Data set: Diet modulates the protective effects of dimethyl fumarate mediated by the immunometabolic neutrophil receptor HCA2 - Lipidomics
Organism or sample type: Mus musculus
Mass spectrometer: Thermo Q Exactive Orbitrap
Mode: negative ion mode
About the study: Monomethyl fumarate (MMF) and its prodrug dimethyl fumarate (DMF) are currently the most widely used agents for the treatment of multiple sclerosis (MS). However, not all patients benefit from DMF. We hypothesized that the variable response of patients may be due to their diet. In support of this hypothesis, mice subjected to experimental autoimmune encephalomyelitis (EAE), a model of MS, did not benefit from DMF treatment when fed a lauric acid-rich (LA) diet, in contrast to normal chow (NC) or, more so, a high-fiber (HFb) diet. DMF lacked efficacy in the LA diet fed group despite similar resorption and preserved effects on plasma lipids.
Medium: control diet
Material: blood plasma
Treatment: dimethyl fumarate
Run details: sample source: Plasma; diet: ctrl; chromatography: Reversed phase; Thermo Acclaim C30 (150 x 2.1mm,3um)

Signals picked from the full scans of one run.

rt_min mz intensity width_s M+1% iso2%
17.31 1188.7074 8.4e4 13 65 -
17.31 756.5935 8.1e4 11 56 -
17.31 1256.6936 6.5e4 11 81 -
17.31 780.6359 6.5e4 11 42 -
17.31 1324.6840 6.4e4 9 65 -
17.31 1050.6664 6.2e4 18 56 -
17.31 1118.6530 4.7e4 16 79 -
17.31 1392.6718 4.5e4 11 71 -
17.31 812.7017 4.1e4 9 - -
17.31 756.6751 4.0e4 11 57 -
17.31 974.7642 3.6e4 11 - -
17.34 702.6197 4.8e5 11 49 31
17.34 677.5536 4.2e5 11 49 13
17.34 729.6388 2.4e5 11 45 14
17.34 826.6267 5.6e4 9 55 -
17.34 822.6417 4.9e4 9 - -
17.34 846.6847 3.9e4 22 - -
17.34 978.7590 3.8e4 17 60 -
17.34 1528.6531 3.6e4 9 69 -
17.37 1010.7626 3.4e5 14 64 -
17.37 794.5999 1.7e5 9 61 -
17.37 798.5193 1.6e5 12 37 40
17.37 796.5219 1.3e5 12 56 -
17.37 724.6495 1.2e5 10 45 29
17.37 694.6381 1.1e5 12 40 -
17.37 762.5289 9.9e4 10 46 -
17.37 1078.7497 7.7e4 13 73 26
17.37 762.5609 6.5e4 10 50 60
17.37 928.8003 6.0e4 10 58 -
17.37 749.6122 5.6e4 10 - -
17.37 894.6622 5.0e4 11 52 -
17.37 1146.7381 4.5e4 13 70 -
17.37 779.5398 4.4e4 10 - -
17.37 714.5437 4.3e4 10 53 107
17.37 1282.7126 3.5e4 13 54 -
17.41 1072.7617 6.5e4 12 60 -
17.41 1084.7750 5.8e4 14 75 -
17.41 858.6438 5.4e4 9 46 -
17.41 664.6279 3.8e4 13 42 -
17.41 1214.7255 3.6e4 13 54 -
17.46 941.6998 3.8e5 16 51 17
17.46 1009.6875 2.2e5 18 53 16
17.46 1145.6626 1.4e5 18 55 22
17.46 813.6892 1.4e5 15 55 20
17.46 1281.6355 1.1e5 15 53 26
17.46 1028.7785 4.4e4 24 64 -
17.48 1077.6749 1.7e5 18 57 21
17.48 1214.6533 7.6e4 15 31 -
17.50 836.6589 4.4e4 9 45 -
17.52 870.7095 4.3e5 11 55 17
17.52 824.7034 1.6e5 11 59 16
17.52 887.6958 5.1e4 11 55 -
17.52 1037.7827 5.0e4 40 40 -
17.55 784.6267 8.2e4 18 47 -
17.58 1300.6847 5.5e4 10 66 -
17.58 1220.8543 4.7e4 13 90 43
17.60 1028.7354 1.6e5 12 66 29
17.60 1191.7871 8.5e4 21 64 26
17.60 1096.7229 8.3e4 10 69 21
17.60 812.6595 8.3e4 12 35 -
17.60 1164.7105 7.7e4 12 60 22
17.60 1232.6967 5.4e4 12 72 -
17.64 986.7642 4.9e5 14 63 -
17.64 1123.7882 1.8e5 18 77 31
17.64 678.6457 1.0e5 10 44 -
17.64 1054.7488 9.8e4 14 71 25
17.64 1060.7780 6.0e4 16 60 -
17.64 1122.7349 5.3e4 16 - -
17.64 948.7127 3.6e4 17 55 -
17.64 1258.7096 3.5e4 14 56 -
17.67 1048.7663 1.2e5 13 66 31
17.67 1190.7232 4.3e4 14 46 -
17.69 834.6447 1.1e5 9 65 -
17.69 1013.7820 9.0e4 17 - -
17.69 900.7120 7.7e4 25 55 -
17.69 1036.7782 7.5e4 36 - -
17.72 1149.8041 8.8e4 24 69 33
17.72 1009.8023 5.7e4 16 49 -
17.75 720.6563 8.0e4 9 52 -
17.75 982.7999 7.8e4 9 - -
17.75 845.6534 6.9e4 9 64 19
17.75 652.6297 6.5e4 10 42 -
17.75 983.7909 5.5e4 23 - -
17.75 674.6496 3.8e4 10 57 -
17.79 682.6404 3.8e5 10 46 11
17.79 636.6344 2.3e5 10 47 11
17.79 786.6434 1.8e5 17 51 16
17.79 672.6116 1.3e5 10 38 29
17.79 699.6307 1.3e5 10 48 -
17.79 854.6328 4.7e4 17 49 -
17.81 936.7492 6.9e4 14 68 -
17.84 963.7659 5.0e4 21 37 -
17.86 810.6457 3.5e4 6 55 -
17.89 680.6593 1.4e5 13 47 -
17.89 716.6362 5.1e4 12 35 50
17.89 1024.7668 4.8e4 16 67 -
17.92 836.6576 1.6e5 11 49 15
17.92 726.6652 1.2e5 13 53 -
17.92 904.6453 4.4e4 10 46 -
17.95 808.6153 3.2e5 11 60 20
